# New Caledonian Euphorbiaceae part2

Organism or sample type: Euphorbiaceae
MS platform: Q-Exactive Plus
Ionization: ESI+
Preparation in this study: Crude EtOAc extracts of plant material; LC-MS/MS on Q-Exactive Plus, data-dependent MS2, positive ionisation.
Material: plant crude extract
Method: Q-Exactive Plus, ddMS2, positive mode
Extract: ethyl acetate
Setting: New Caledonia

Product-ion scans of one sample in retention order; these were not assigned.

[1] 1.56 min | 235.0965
173.060 <100>,
185.060 <34>,
179.107 <25>,
175.075 <25>,
145.065 <25>,
217.086 <24>,
174.977 <22>,
133.101 <22>,
204.078 <21>,
202.062 <20>,
190.062 <19>,
147.081 <19>,
95.086 <18>,
129.070 <16>

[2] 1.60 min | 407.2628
407.262 <100>,
349.182 <11>,
378.236 <10>,
209.044 <7>,
229.050 <7>,
213.054 <2>,
257.047 <2>,
185.841 <2>,
76.890 <2>

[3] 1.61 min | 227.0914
181.049 <100>,
73.029 <45>,
140.047 <42>,
155.070 <39>,
209.081 <17>,
114.092 <14>,
167.003 <12>,
123.044 <11>,
182.053 <9>,
166.008 <6>,
181.086 <6>,
167.070 <6>,
55.019 <5>,
165.006 <5>

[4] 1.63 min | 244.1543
114.092 <100>,
85.065 <64>,
113.060 <40>,
132.102 <15>,
115.095 <5>,
166.995 <4>,
185.006 <3>,
86.069 <3>

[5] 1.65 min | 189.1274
189.127 <100>,
171.117 <72>,
147.117 <30>,
119.086 <26>,
144.947 <26>,
156.093 <26>,
145.101 <20>,
133.101 <18>,
174.104 <17>,
79.022 <16>,
159.117 <15>,
147.080 <13>,
105.070 <12>,
161.132 <9>

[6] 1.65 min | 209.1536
109.065 <100>,
203.938 <27>,
99.044 <22>,
153.091 <20>,
209.153 <14>,
64.019 <13>,
185.928 <12>,
125.096 <12>,
149.096 <12>,
95.049 <11>,
191.143 <10>,
151.112 <10>,
133.101 <9>,
107.086 <8>

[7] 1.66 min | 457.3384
114.092 <100>,
227.175 <40>,
228.159 <17>,
244.202 <15>,
439.328 <15>,
340.259 <14>,
131.118 <12>,
96.081 <11>,
357.286 <8>,
209.164 <8>,
327.228 <8>,
440.313 <7>,
226.191 <5>,
115.095 <4>

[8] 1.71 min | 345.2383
114.092 <100>,
228.159 <60>,
327.227 <22>,
132.102 <15>,
245.186 <15>,
227.175 <9>,
96.081 <7>,
229.163 <5>,
115.095 <4>,
115.076 <4>,
101.060 <3>,
55.055 <3>,
137.060 <3>,
69.070 <3>

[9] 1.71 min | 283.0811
121.029 <100>,
81.034 <13>,
139.039 <10>,
85.029 <6>,
69.034 <6>,
109.029 <5>,
122.032 <5>,
95.049 <3>,
97.029 <3>,
224.927 <3>,
265.140 <2>

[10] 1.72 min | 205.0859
175.075 <100>,
187.075 <36>,
205.086 <28>,
159.080 <23>,
131.085 <16>,
84.960 <13>,
141.070 <12>,
157.065 <12>,
160.052 <11>,
169.064 <11>,
129.070 <10>,
147.081 <8>,
177.090 <8>,
161.059 <8>

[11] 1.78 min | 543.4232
114.091 <100>,
63.944 <48>,
227.175 <17>,
244.202 <12>,
228.159 <12>,
339.273 <5>,
254.187 <5>,
357.284 <4>,
226.191 <4>,
340.258 <4>,
242.764 <3>,
115.094 <3>,
435.984 <3>,
106.018 <3>

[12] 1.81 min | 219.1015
189.091 <100>,
174.068 <46>,
219.101 <42>,
201.091 <41>,
159.007 <33>,
159.080 <30>,
131.086 <27>,
192.962 <21>,
157.065 <17>,
175.075 <16>,
141.070 <15>,
157.011 <15>,
134.956 <13>,
129.070 <13>

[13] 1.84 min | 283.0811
121.029 <100>,
81.034 <14>,
139.039 <11>,
69.034 <6>,
109.028 <6>,
64.072 <5>,
85.029 <5>,
122.032 <4>,
95.049 <3>,
97.029 <3>,
64.068 <3>,
114.092 <3>,
224.928 <2>

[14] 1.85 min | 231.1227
83.086 <100>,
111.081 <38>,
157.086 <19>,
69.070 <16>,
55.055 <15>,
175.096 <13>,
57.034 <13>,
64.001 <12>,
139.075 <6>,
84.089 <6>,
93.070 <5>,
170.955 <5>,
129.091 <5>,
95.086 <5>

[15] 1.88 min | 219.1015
189.091 <100>,
174.067 <47>,
219.101 <42>,
201.091 <35>,
131.086 <30>,
159.080 <27>,
159.006 <27>,
192.962 <18>,
157.065 <18>,
141.070 <17>,
157.011 <14>,
169.065 <14>,
134.956 <14>,
129.070 <13>

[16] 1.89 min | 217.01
157.011 <100>,
115.095 <33>,
114.092 <30>,
61.011 <11>,
139.000 <8>,
132.121 <3>,
174.984 <3>,
131.118 <2>,
199.003 <2>

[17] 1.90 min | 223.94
62.019 <100>,
165.007 <35>,
63.891 <16>,
71.930 <16>,
90.948 <12>,
155.975 <11>,
55.935 <10>,
137.012 <10>,
118.925 <9>,
61.011 <7>,
146.996 <7>,
134.956 <7>,
165.054 <7>,
150.951 <6>

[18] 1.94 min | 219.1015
189.091 <100>,
174.067 <46>,
219.101 <40>,
201.091 <38>,
159.080 <30>,
131.086 <29>,
159.006 <19>,
157.065 <17>,
141.070 <16>,
192.962 <14>,
169.065 <13>,
129.070 <12>,
190.094 <12>,
157.011 <10>

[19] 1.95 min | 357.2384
114.092 <100>,
228.159 <21>,
85.065 <18>,
208.133 <16>,
113.060 <13>,
132.102 <10>,
96.081 <10>,
245.186 <7>,
227.175 <6>,
190.123 <5>,
115.095 <4>,
64.060 <3>,
69.070 <3>,
207.149 <3>

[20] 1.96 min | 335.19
317.174 <100>,
230.089 <23>,
318.178 <12>,
213.091 <11>,
163.039 <10>,
229.086 <10>,
171.080 <6>,
231.092 <5>,
121.101 <4>,
114.092 <3>,
248.099 <3>,
203.071 <3>,
163.075 <2>

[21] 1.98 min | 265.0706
121.029 <100>,
81.034 <64>,
109.029 <30>,
69.034 <10>,
265.070 <10>,
139.039 <7>,
99.044 <6>,
64.028 <5>,
122.032 <4>,
53.039 <4>,
95.049 <3>,
207.100 <3>,
127.039 <3>,
82.037 <3>

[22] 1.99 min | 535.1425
535.142 <100>,
220.034 <62>,
192.039 <43>,
181.049 <24>,
65.977 <12>,
193.047 <10>,
176.044 <8>,
365.083 <8>,
221.040 <8>,
121.029 <6>,
79.055 <4>,
65.974 <4>,
125.106 <4>,
65.095 <4>

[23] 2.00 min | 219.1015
189.091 <100>,
174.067 <48>,
219.102 <42>,
201.091 <41>,
131.086 <32>,
159.080 <29>,
157.065 <20>,
159.007 <18>,
169.064 <15>,
141.070 <15>,
192.962 <14>,
129.070 <13>,
134.956 <13>,
186.067 <12>

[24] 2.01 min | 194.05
194.053 <100>,
133.028 <86>,
178.026 <36>,
165.055 <17>,
137.060 <16>,
134.032 <13>,
149.060 <13>,
177.055 <10>,
145.028 <8>,
166.995 <6>,
179.029 <5>,
185.006 <4>,
166.058 <3>,
135.044 <3>

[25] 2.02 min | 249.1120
249.112 <100>,
159.080 <75>,
187.075 <53>,
131.086 <35>,
204.078 <34>,
189.091 <29>,
161.096 <29>,
129.070 <22>,
231.101 <22>,
157.065 <18>,
188.925 <14>,
171.080 <13>,
216.078 <11>,
143.085 <11>

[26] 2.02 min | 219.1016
189.091 <100>,
174.067 <51>,
201.091 <41>,
219.101 <37>,
159.080 <30>,
131.086 <29>,
190.094 <26>,
157.065 <20>,
141.070 <19>,
175.073 <17>,
129.070 <17>,
169.065 <14>,
186.067 <13>,
202.094 <11>

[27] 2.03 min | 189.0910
189.091 <100>,
174.067 <42>,
129.070 <24>,
157.065 <23>,
158.072 <5>,
161.096 <4>,
175.071 <4>,
131.085 <4>,
144.947 <3>,
133.101 <3>,
119.086 <3>,
147.117 <2>,
143.085 <2>,
105.070 <2>

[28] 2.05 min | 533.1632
323.073 <100>,
533.161 <13>,
324.077 <8>,
385.058 <6>,
137.059 <3>

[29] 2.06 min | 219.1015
189.091 <100>,
174.067 <44>,
201.091 <41>,
219.101 <40>,
159.080 <32>,
131.086 <24>,
141.070 <17>,
157.065 <17>,
129.070 <15>,
175.074 <13>,
169.064 <12>,
186.067 <12>,
190.094 <10>,
159.006 <8>

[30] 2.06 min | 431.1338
233.044 <100>,
205.049 <47>,
179.034 <24>,
147.044 <15>,
275.055 <10>,
245.044 <10>,
234.047 <7>,
311.093 <7>,
197.044 <7>,
263.055 <7>,
206.053 <4>,
299.090 <4>,
353.102 <4>,
219.065 <4>

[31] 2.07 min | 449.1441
209.044 <100>,
179.034 <35>,
287.091 <22>,
64.038 <22>,
245.044 <19>,
233.044 <18>,
147.044 <15>,
263.056 <11>,
275.055 <11>,
167.034 <11>,
197.044 <9>,
205.049 <7>,
219.065 <7>,
210.047 <7>

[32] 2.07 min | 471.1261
351.068 <100>,
114.092 <45>,
471.124 <14>,
228.159 <14>,
227.175 <13>,
209.164 <7>,
65.896 <7>,
352.071 <7>,
322.247 <4>,
261.039 <4>,
65.891 <4>,
358.268 <4>,
65.899 <4>,
96.081 <4>

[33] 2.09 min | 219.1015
189.091 <100>,
174.067 <53>,
201.091 <38>,
219.101 <37>,
131.086 <32>,
159.080 <31>,
190.094 <27>,
157.065 <19>,
141.070 <18>,
175.074 <18>,
129.070 <16>,
186.067 <14>,
169.064 <13>,
202.094 <11>

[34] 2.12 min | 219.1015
189.091 <100>,
174.067 <47>,
201.091 <41>,
219.101 <38>,
159.080 <28>,
131.086 <26>,
157.065 <18>,
141.070 <16>,
169.065 <15>,
175.075 <14>,
129.070 <13>,
186.067 <12>,
190.094 <10>,
158.073 <7>

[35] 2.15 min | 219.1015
189.091 <100>,
174.067 <54>,
201.091 <42>,
219.101 <37>,
131.086 <29>,
159.080 <28>,
190.094 <27>,
157.065 <20>,
141.070 <20>,
175.073 <18>,
129.070 <17>,
169.065 <15>,
186.067 <14>,
202.094 <11>

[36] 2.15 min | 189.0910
189.091 <100>,
174.067 <40>,
129.070 <21>,
157.065 <18>,
158.073 <5>,
131.086 <4>,
161.096 <4>,
175.071 <3>,
63.998 <2>,
128.062 <2>,
130.073 <1>,
146.073 <1>,
143.085 <1>

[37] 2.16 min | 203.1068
203.107 <100>,
171.080 <55>,
143.086 <34>,
175.075 <33>,
174.068 <15>,
162.068 <14>,
188.083 <14>,
128.062 <9>,
161.060 <5>,
172.084 <5>,
143.049 <4>,
137.060 <3>,
160.052 <3>,
144.089 <3>

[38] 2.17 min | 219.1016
189.091 <100>,
174.067 <41>,
201.091 <37>,
219.102 <37>,
131.086 <27>,
159.080 <26>,
157.065 <18>,
141.070 <16>,
129.070 <13>,
169.064 <13>,
186.068 <11>,
175.075 <10>,
190.094 <10>,
158.073 <6>

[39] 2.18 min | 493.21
279.101 <100>,
219.102 <78>,
263.107 <66>,
291.102 <65>,
280.105 <61>,
137.060 <55>,
311.128 <41>,
247.075 <40>,
292.105 <40>,
341.139 <36>,
309.111 <33>,
175.076 <27>,
312.133 <27>,
284.104 <25>

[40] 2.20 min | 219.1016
189.091 <100>,
174.067 <51>,
201.091 <41>,
219.101 <38>,
131.086 <28>,
159.080 <27>,
190.094 <25>,
157.065 <19>,
141.070 <18>,
175.073 <18>,
129.070 <16>,
169.064 <14>,
186.067 <13>,
202.094 <12>

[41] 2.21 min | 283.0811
121.029 <100>,
81.034 <14>,
139.039 <10>,
109.029 <7>,
85.029 <6>,
122.032 <6>,
69.034 <5>,
114.092 <4>,
95.050 <4>,
97.029 <3>,
99.044 <2>

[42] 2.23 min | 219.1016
189.091 <100>,
174.067 <50>,
219.101 <41>,
201.091 <40>,
159.080 <28>,
131.086 <27>,
157.065 <18>,
141.070 <15>,
129.070 <14>,
169.064 <13>,
186.067 <12>,
175.075 <12>,
190.094 <10>,
191.106 <7>

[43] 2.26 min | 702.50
702.496 <100>,
64.413 <2>,
64.410 <1>

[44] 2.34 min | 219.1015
189.091 <100>,
174.067 <47>,
219.101 <46>,
201.091 <42>,
159.080 <33>,
131.086 <31>,
159.006 <30>,
192.962 <23>,
134.956 <23>,
157.065 <22>,
157.011 <18>,
141.070 <17>,
129.070 <16>,
150.951 <14>

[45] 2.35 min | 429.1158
429.115 <100>,
114.091 <85>,
228.159 <25>,
232.071 <17>,
245.186 <11>,
289.067 <9>,
162.029 <7>,
115.095 <4>,
341.240 <4>,
105.034 <4>,
96.081 <4>,
227.176 <3>,
340.259 <3>,
209.165 <3>

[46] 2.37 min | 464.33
464.328 <100>,
114.092 <5>,
96.081 <1>

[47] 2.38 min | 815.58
815.580 <100>,
64.215 <4>

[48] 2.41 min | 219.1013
189.091 <100>,
174.067 <49>,
219.101 <45>,
201.091 <41>,
159.080 <29>,
131.085 <29>,
157.065 <20>,
141.070 <18>,
129.070 <15>,
169.064 <13>,
175.075 <13>,
186.068 <12>,
190.094 <11>,
158.073 <7>

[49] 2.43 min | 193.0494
193.049 <100>,
191.034 <39>,
165.055 <1>,
163.039 <1>,
61.011 <1>

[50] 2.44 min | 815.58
815.579 <100>,
463.667 <1>,
377.850 <1>,
367.345 <1>,
373.361 <1>,
333.825 <1>

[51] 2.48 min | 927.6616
927.661 <100>

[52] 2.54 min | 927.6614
927.661 <100>,
64.460 <3>

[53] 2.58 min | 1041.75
1041.748 <100>,
1040.745 <83>

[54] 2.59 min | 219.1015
189.091 <100>,
174.067 <46>,
219.101 <39>,
201.091 <39>,
159.080 <29>,
131.086 <26>,
157.065 <18>,
141.070 <15>,
169.065 <14>,
129.070 <13>,
175.075 <12>,
186.068 <11>,
190.094 <10>,
191.106 <6>

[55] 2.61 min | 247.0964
201.091 <100>,
247.096 <31>,
186.067 <19>,
169.065 <16>,
141.070 <15>,
202.094 <13>,
170.072 <7>,
189.091 <5>,
158.072 <4>,
188.083 <4>,
143.085 <4>,
174.067 <3>,
186.927 <3>,
175.075 <3>

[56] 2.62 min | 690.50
689.493 <100>,
690.496 <89>

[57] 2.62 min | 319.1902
301.179 <100>,
215.070 <12>,
302.183 <11>,
197.096 <8>,
167.034 <7>,
301.145 <5>,
233.080 <5>,
187.075 <4>,
147.080 <3>,
147.044 <3>,
121.101 <3>,
173.096 <2>

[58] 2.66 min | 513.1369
393.079 <100>,
114.091 <16>,
513.136 <16>,
394.082 <13>,
143.032 <12>,
311.093 <9>,
213.015 <9>,
333.056 <8>,
453.114 <8>,
435.105 <6>,
315.048 <5>,
121.028 <5>,
179.034 <5>,
373.068 <4>

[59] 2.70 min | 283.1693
197.096 <100>,
131.049 <25>,
213.091 <25>,
171.080 <21>,
283.170 <19>,
121.029 <17>,
209.096 <13>,
195.080 <12>,
157.065 <11>,
265.159 <10>,
198.099 <9>,
223.112 <9>,
185.096 <7>,
95.086 <7>

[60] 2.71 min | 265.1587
195.081 <100>,
209.096 <54>,
265.159 <31>,
223.112 <23>,
95.086 <12>,
183.081 <11>,
196.084 <11>,
157.065 <11>,
83.086 <10>,
233.115 <10>,
55.055 <10>,
181.065 <9>,
222.104 <9>,
169.065 <7>

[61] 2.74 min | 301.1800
147.080 <100>,
149.060 <91>,
213.091 <72>,
301.179 <53>,
62.019 <53>,
215.107 <52>,
64.000 <26>,
283.170 <25>,
64.004 <23>,
121.102 <22>,
227.105 <20>,
171.080 <20>,
189.091 <16>,
121.065 <16>

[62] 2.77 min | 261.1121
201.091 <100>,
219.101 <65>,
189.091 <49>,
186.067 <14>,
202.094 <12>,
169.065 <11>,
141.070 <11>,
159.080 <10>,
261.111 <9>,
174.067 <9>,
220.104 <7>,
170.072 <6>,
131.085 <6>,
157.064 <5>

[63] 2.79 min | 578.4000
578.396 <100>,
114.091 <5>,
493.335 <3>,
380.253 <2>,
159.042 <1>,
351.225 <1>,
333.213 <1>,
381.248 <1>,
362.242 <1>,
329.037 <1>,
399.847 <1>,
288.713 <1>,
194.036 <1>

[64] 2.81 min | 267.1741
183.080 <100>,
171.080 <98>,
197.096 <54>,
131.049 <44>,
157.065 <38>,
211.112 <30>,
169.065 <27>,
267.174 <25>,
97.101 <24>,
69.070 <21>,
83.086 <18>,
185.096 <17>,
55.055 <14>,
123.117 <11>

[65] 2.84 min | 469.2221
365.137 <100>,
114.091 <24>,
366.141 <19>,
211.075 <12>,
333.111 <12>,
209.165 <4>,
199.074 <3>

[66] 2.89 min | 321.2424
107.086 <100>,
109.101 <90>,
81.070 <85>,
95.086 <84>,
133.101 <73>,
121.101 <73>,
93.070 <67>,
119.085 <65>,
147.116 <65>,
191.142 <60>,
135.117 <59>,
145.101 <53>,
173.132 <50>,
105.070 <45>

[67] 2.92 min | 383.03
151.038 <100>,
114.091 <43>,
183.064 <42>,
169.048 <24>,
139.075 <18>,
107.049 <13>,
152.041 <13>,
172.980 <12>,
124.052 <11>,
209.043 <9>,
218.986 <9>,
323.010 <8>,
337.104 <7>,
353.099 <3>

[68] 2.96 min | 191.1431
191.143 <100>,
109.101 <78>,
107.086 <60>,
173.132 <54>,
121.101 <51>,
135.080 <45>,
131.085 <41>,
133.101 <32>,
71.050 <30>,
147.117 <26>,
149.132 <18>,
105.070 <18>,
123.081 <17>,
95.086 <14>

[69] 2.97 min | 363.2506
363.250 <100>,
114.091 <7>,
79.022 <2>,
95.049 <1>

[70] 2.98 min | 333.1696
229.086 <100>,
315.159 <12>,
230.089 <11>,
279.137 <4>,
255.138 <3>,
114.091 <3>,
297.149 <2>,
333.169 <2>

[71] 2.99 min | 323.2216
121.101 <100>,
81.070 <58>,
95.086 <58>,
147.117 <48>,
201.164 <46>,
109.101 <45>,
119.086 <42>,
135.117 <40>,
83.086 <39>,
107.086 <39>,
93.070 <39>,
241.195 <37>,
137.096 <37>,
105.070 <36>

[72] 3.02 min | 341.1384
137.060 <100>,
291.101 <67>,
271.096 <38>,
270.088 <34>,
187.075 <31>,
263.106 <30>,
114.091 <25>,
239.070 <25>,
189.091 <23>,
175.075 <18>,
283.095 <16>,
276.077 <15>,
279.101 <14>,
231.081 <14>

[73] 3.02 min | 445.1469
323.110 <100>,
167.068 <33>,
445.148 <23>,
114.092 <21>,
324.113 <10>,
179.031 <9>,
221.997 <8>,
209.165 <3>,
293.100 <3>,
123.081 <2>,
305.100 <2>,
79.022 <2>,
96.081 <2>,
55.935 <2>

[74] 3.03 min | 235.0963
151.075 <100>,
235.095 <16>,
97.029 <15>,
152.079 <9>,
139.075 <8>,
189.091 <7>,
133.101 <6>,
161.096 <6>,
119.086 <5>,
95.086 <5>,
93.070 <4>,
175.148 <4>,
107.085 <4>,
105.070 <4>

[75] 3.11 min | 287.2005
147.080 <100>,
149.096 <59>,
287.200 <46>,
201.091 <26>,
173.096 <17>,
109.102 <14>,
95.086 <13>,
199.111 <9>,
199.075 <7>,
175.075 <7>,
185.096 <6>,
148.084 <6>,
213.091 <6>,
133.101 <6>

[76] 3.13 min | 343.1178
67.055 <100>,
105.034 <61>,
127.039 <33>,
114.092 <7>,
99.044 <7>,
109.028 <5>,
68.058 <4>,
81.034 <4>,
181.049 <4>,
106.037 <3>,
95.049 <2>,
53.039 <2>

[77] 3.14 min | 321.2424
95.086 <100>,
107.086 <87>,
121.101 <86>,
109.101 <85>,
83.050 <71>,
321.241 <65>,
81.070 <60>,
161.132 <60>,
147.117 <55>,
135.117 <51>,
119.086 <45>,
93.070 <45>,
133.101 <45>,
149.132 <40>

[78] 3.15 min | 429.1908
343.117 <100>,
181.086 <92>,
365.138 <65>,
358.140 <63>,
371.148 <37>,
166.062 <30>,
381.130 <29>,
380.161 <25>,
284.104 <18>,
202.098 <18>,
315.122 <17>,
349.143 <17>,
353.137 <17>,
328.130 <17>

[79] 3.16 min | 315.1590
213.091 <100>,
225.091 <17>,
214.094 <10>,
64.088 <8>,
64.084 <4>,
279.138 <4>,
229.085 <3>,
315.158 <3>,
237.091 <3>

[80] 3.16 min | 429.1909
343.117 <100>,
181.086 <97>,
365.138 <57>,
358.141 <54>,
371.149 <40>,
344.121 <40>,
166.062 <37>,
381.128 <27>,
380.161 <27>,
366.143 <24>,
359.144 <22>,
284.103 <21>,
315.122 <20>,
328.130 <20>

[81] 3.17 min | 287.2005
147.080 <100>,
241.195 <59>,
149.096 <57>,
287.200 <45>,
95.086 <24>,
109.101 <19>,
185.132 <19>,
133.101 <14>,
161.132 <14>,
107.085 <14>,
259.059 <14>,
145.101 <14>,
81.070 <13>,
147.117 <13>

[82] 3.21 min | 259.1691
175.075 <100>,
163.075 <49>,
189.091 <42>,
149.060 <33>,
69.070 <29>,
97.101 <26>,
123.044 <26>,
161.059 <26>,
203.106 <24>,
177.091 <21>,
83.086 <16>,
259.169 <16>,
55.055 <15>,
176.079 <10>

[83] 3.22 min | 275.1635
189.091 <100>,
229.158 <65>,
133.101 <59>,
275.162 <56>,
163.075 <56>,
105.070 <52>,
147.117 <52>,
243.137 <48>,
257.153 <44>,
137.059 <35>,
119.085 <35>,
95.086 <33>,
187.075 <33>,
239.143 <31>

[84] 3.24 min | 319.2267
189.127 <100>,
95.086 <94>,
145.101 <77>,
93.070 <73>,
119.085 <69>,
81.070 <64>,
109.101 <63>,
107.086 <63>,
147.116 <56>,
133.101 <54>,
121.101 <48>,
159.117 <41>,
105.070 <39>,
171.117 <39>

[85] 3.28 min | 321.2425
121.101 <100>,
135.117 <96>,
95.086 <84>,
145.101 <74>,
93.070 <66>,
59.050 <62>,
107.086 <62>,
109.101 <49>,
133.101 <48>,
119.086 <48>,
105.070 <45>,
163.112 <44>,
81.070 <44>,
97.102 <38>

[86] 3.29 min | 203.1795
203.179 <100>,
147.117 <89>,
105.070 <60>,
133.101 <54>,
95.086 <54>,
109.101 <48>,
84.960 <48>,
119.086 <48>,
161.132 <40>,
107.086 <30>,
81.070 <26>,
121.101 <25>,
69.070 <16>,
175.148 <11>

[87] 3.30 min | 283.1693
197.096 <100>,
215.070 <33>,
227.070 <10>,
198.099 <9>,
241.086 <6>,
121.028 <4>,
199.075 <4>,
216.073 <3>,
213.091 <3>,
283.171 <3>,
241.121 <3>,
81.070 <2>,
187.075 <2>

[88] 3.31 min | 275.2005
133.101 <100>,
275.200 <90>,
105.070 <82>,
147.117 <77>,
119.086 <71>,
81.070 <57>,
95.086 <47>,
107.086 <45>,
91.055 <44>,
93.070 <37>,
121.101 <34>,
145.101 <33>,
67.055 <30>,
159.117 <29>

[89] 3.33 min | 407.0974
331.081 <100>,
303.086 <37>,
302.078 <27>,
233.044 <26>,
288.062 <13>,
243.065 <13>,
332.084 <11>,
129.055 <9>,
271.060 <5>,
215.070 <5>,
316.058 <5>,
157.049 <4>,
272.067 <4>,
301.035 <3>

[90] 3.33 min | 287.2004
147.080 <100>,
149.096 <64>,
287.200 <51>,
95.086 <13>,
213.127 <12>,
109.101 <12>,
135.081 <11>,
199.111 <10>,
133.101 <10>,
173.096 <9>,
81.070 <7>,
148.083 <7>,
121.101 <7>,
123.117 <6>

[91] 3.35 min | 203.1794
203.179 <100>,
147.117 <84>,
95.086 <46>,
109.101 <34>,
107.086 <31>,
133.101 <30>,
84.960 <29>,
119.086 <28>,
105.070 <25>,
81.070 <24>,
171.080 <24>,
161.132 <22>,
121.101 <22>,
143.085 <21>
